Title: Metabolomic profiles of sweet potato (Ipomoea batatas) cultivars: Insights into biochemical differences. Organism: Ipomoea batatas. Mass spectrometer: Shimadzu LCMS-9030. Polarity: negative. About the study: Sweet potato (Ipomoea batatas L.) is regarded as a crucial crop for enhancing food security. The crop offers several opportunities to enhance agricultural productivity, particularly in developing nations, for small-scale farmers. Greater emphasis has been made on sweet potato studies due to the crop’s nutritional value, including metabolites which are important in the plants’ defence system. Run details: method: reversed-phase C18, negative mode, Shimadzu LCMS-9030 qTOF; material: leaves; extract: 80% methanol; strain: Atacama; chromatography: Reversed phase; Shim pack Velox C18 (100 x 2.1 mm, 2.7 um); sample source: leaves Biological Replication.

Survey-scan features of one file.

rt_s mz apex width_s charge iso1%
372 839.3460 1.1e3 7 - -
372 713.9701 1.1e3 2 2 116
372 715.1501 1.1e3 1 - -
372 718.8657 1.0e3 4 2 114
372 715.5745 1.0e3 6 - -
372 714.8451 9.8e2 2 - -
372 723.9706 2.0e3 7 - -
372 715.9863 1.4e3 3 - -
372 718.1981 1.3e3 4 - -
373 775.3437 4.2e3 8 - -
373 724.9474 1.9e3 6 - -
373 711.9042 1.8e3 3 - -
373 712.0801 1.8e3 2 - -
373 277.1573 1.3e3 2 - -
373 716.1948 1.0e3 2 - -
373 676.2545 2.2e3 3 - -
373 713.4371 1.4e3 2 - -
373 461.1518 1.3e3 6 - -
373 715.2612 1.2e3 2 - -
373 714.9650 1.2e3 1 - -
373 716.9006 1.1e3 4 - -
373 826.3336 1.0e3 7 - -
373 724.7380 1.0e3 6 - -
373 717.1227 1.0e3 2 3 79
373 676.4992 9.9e2 3 - -
373 722.9365 2.6e3 5 - -
373 724.5251 1.9e3 3 3 78
373 718.1392 1.7e3 1 - -
373 724.8320 1.5e3 6 - -
373 725.5721 1.2e3 6 - -
373 676.2877 1.1e3 2 - -
373 716.2606 1.0e3 4 - -
373 722.8117 3.7e3 6 - -
373 724.9877 2.1e3 6 - -
373 724.0365 1.9e3 7 - -
373 712.0047 1.8e3 2 - -
373 920.8580 1.7e3 7 - -
373 715.4015 1.6e3 3 - -
373 675.9891 1.3e3 3 - -
373 715.0241 1.3e3 4 2 85
373 720.8408 1.3e3 2 - -
373 714.9869 1.3e3 2 - -
373 725.3249 1.2e3 7 - -
373 725.1039 1.1e3 2 2 90
373 724.6110 1.1e3 5 - -
373 913.8499 1.1e3 6 - -
373 724.4213 1.0e3 5 - -
373 725.2896 9.7e2 3 - -
373 721.1570 1.6e3 3 - -
373 718.0094 1.6e3 2 - -
373 718.7428 1.5e3 4 - -
373 713.0608 1.5e3 6 2 44
373 717.9124 1.4e3 2 3 81
373 713.7491 1.2e3 7 - -
373 725.1282 1.1e3 5 - -
373 726.6992 1.1e3 6 1 54
373 716.0811 1.1e3 4 - -
373 717.5533 9.9e2 3 2 134
374 722.6218 4.0e3 5 - -
374 721.7631 3.4e3 4 3 209
374 722.7157 3.4e3 6 1 35
374 277.2175 2.3e3 7 1 29
374 719.3508 1.8e3 3 - -
374 725.0728 1.6e3 5 - -
374 714.9303 1.4e3 3 - -
374 713.1215 1.4e3 2 - -
374 717.2712 1.2e3 6 - -
374 715.9493 1.2e3 2 - -
374 718.1564 1.1e3 2 - -
374 806.3301 1.1e3 7 - -
374 716.1228 1.0e3 2 - -
374 775.2848 3.5e3 12 - -
374 723.6965 2.6e3 5 2 113
374 715.7580 1.9e3 2 - -
374 725.2376 1.6e3 2 2 52
374 723.9418 1.5e3 5 - -
374 715.1785 1.4e3 4 - -
374 677.2230 1.4e3 2 - -
374 716.3865 1.1e3 3 3 100
374 721.0374 1.0e3 5 - -
374 723.0339 3.9e3 7 - -
374 722.5893 3.9e3 6 - -
374 723.6566 2.5e3 6 2 79
374 714.9725 1.6e3 3 2 72
374 718.7216 1.6e3 2 - -
374 725.0337 1.5e3 7 2 102
374 676.4586 1.4e3 2 - -
374 720.1808 1.4e3 1 3 77
374 712.9607 1.2e3 5 - -
374 711.9467 1.2e3 2 - -
374 763.3774 9.7e2 7 - -
374 722.7476 4.3e3 6 - -
374 722.9673 4.2e3 7 - -
374 678.3703 3.4e3 7 1 29
374 724.4516 3.1e3 4 - -
374 724.4864 2.2e3 7 - -
374 716.4913 1.8e3 1 - -
374 718.3000 1.7e3 3 - -
374 416.1503 1.5e3 6 - -
374 719.5050 1.3e3 3 - -
